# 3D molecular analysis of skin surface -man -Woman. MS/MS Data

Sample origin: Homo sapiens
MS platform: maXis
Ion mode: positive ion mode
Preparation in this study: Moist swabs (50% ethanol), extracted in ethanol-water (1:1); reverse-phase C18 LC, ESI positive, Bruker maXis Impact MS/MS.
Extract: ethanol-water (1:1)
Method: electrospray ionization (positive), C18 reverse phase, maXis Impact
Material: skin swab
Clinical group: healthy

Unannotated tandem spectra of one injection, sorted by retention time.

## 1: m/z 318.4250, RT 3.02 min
strong (>30%): 142.9910 175.0914 210.0733 228.0397 286.0720 301.1632 307.1716 307.6774 316.1611 316.6898

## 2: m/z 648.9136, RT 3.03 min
strong (>30%): 263.0640 334.0025 379.1739 407.1495 467.2303 491.5125 541.9258 579.8490 646.1132 646.6139

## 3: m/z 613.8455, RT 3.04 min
strong (>30%): 181.0645 181.1208 195.1718 243.0509 271.1010 369.2215 553.5614 590.4606 610.3162 610.3820

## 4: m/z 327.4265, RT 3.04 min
strong (>30%): 107.0513 131.0589 133.0629 137.0589 160.9955 253.1500 263.0738 291.0907 292.1034 325.1946

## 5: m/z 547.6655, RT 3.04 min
strong (>30%): 138.0646 151.0351 170.0969 206.1102 309.1693 360.9696 365.1622 398.9062 430.7200 470.9969

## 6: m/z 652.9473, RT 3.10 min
strong (>30%): 285.1248 393.1791 635.3786
medium (5-30%): 178.0282 438.5377 501.5085 524.1779 570.0933 635.4667 636.3865

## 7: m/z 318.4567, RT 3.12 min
strong (>30%): 123.0101 165.0651 167.0296 177.1201 220.0623 229.0201 243.1528 266.9665 299.1493 306.0881

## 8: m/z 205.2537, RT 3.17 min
strong (>30%): 103.0509 145.0678 171.0977 179.0543 189.1161 190.0584 195.0745 203.1363
medium (5-30%): 173.0598

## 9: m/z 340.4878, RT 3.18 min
strong (>30%): 103.8927 131.0771 155.1023 173.0206 221.1385 230.0661 245.1334 248.0575 283.1688 324.2543

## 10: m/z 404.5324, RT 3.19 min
strong (>30%): 393.2079 394.2121 401.7249
medium (5-30%): 166.2016 179.0650 310.0935 336.0855 368.6566 381.1256 402.1232

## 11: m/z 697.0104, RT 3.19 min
strong (>30%): 142.9529 205.0491 265.1656 307.1159 600.1783 600.2418 628.2460 679.4135 680.4099 693.8887

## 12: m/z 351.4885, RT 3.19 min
strong (>30%): 98.9742 199.1215 209.0424 259.0685 261.0384 275.0955 297.1467 310.0891 319.0913 320.0907

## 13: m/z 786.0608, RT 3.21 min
strong (>30%): 201.0069 408.1779 411.1981 568.9164 597.1896 599.2794 603.2441 609.2535 771.8192 772.5932

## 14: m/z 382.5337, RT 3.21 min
strong (>30%): 133.0856 276.1558 283.1689 327.1950 373.2148 373.7155
medium (5-30%): 210.1225 220.0447 309.1758 374.1700

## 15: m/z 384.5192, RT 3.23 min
strong (>30%): 76.0181 167.0670 188.1024 209.1516 271.8417 334.1188 373.7223 382.1393 382.1772 382.2288

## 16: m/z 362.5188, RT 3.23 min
strong (>30%): 102.0677 121.0630 133.0815 155.0958 167.0712 172.8871 177.1077 199.1224 221.1369 239.1463

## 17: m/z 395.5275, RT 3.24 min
strong (>30%): 186.0643 208.0712 281.0402 331.0997 337.0526 344.9585 371.1512 379.2242 380.2555 393.2285

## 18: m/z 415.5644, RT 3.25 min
strong (>30%): 124.0737 133.0845 177.1130 221.1379 293.6759 340.1817 386.2141 392.1837 393.2112 404.2310

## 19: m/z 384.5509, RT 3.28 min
strong (>30%): 177.1156 199.1234 200.1249 221.1391 301.1207 310.0269 330.1813 332.0710 362.2266 363.2274

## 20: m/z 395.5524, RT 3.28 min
strong (>30%): 79.8819 133.0845 166.0873 177.1103 188.1014 210.1139 246.1123 254.1410 298.1694 393.2161

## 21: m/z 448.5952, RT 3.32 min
strong (>30%): 177.1110 197.0802 258.0895 371.6842 402.1590 417.2349 437.2433 437.7331 446.2539 446.7290

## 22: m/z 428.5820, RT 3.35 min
strong (>30%): 189.0422 204.0390 261.0511 294.0995 311.2050 335.0905 353.1130 425.7442 426.7159 426.7744

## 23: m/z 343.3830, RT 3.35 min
strong (>30%): 133.0776 137.0613 140.0445 163.0708 181.0491 207.0366 263.0737 295.1302 327.1570 328.1132

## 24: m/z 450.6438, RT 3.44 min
strong (>30%): 133.0856 155.0984 177.1131 178.0655 221.1379 309.1869 429.2638 429.8906 435.2149 440.7657

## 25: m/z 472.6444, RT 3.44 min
strong (>30%): 268.0600 442.5217 457.8736 461.2684 461.7650 470.2845 470.7823
medium (5-30%): 434.0668 462.2762 462.7644

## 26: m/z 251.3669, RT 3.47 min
strong (>30%): 149.0973 165.0724 172.9002 193.0984 203.0740 209.0251 215.1760 220.0949 249.1083 249.1387

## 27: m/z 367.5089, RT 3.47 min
strong (>30%): 144.0993 167.0670 187.0725 211.1127 245.0555 267.1519 267.2690 348.1826 365.1872 365.2292

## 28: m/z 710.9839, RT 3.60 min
strong (>30%): 225.0903 252.1824 531.1569 566.2056 606.6050 637.2341 664.6367 681.2129 707.9266 708.6826

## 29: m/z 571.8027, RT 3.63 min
strong (>30%): 568.8536 569.3470
medium (5-30%): 133.0863 133.1052 254.1433 265.1628 388.1169 550.7753 568.3212 569.3100

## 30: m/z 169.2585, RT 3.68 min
strong (>30%): 126.9981 130.1268 139.0035 147.0637 151.0973 151.9971
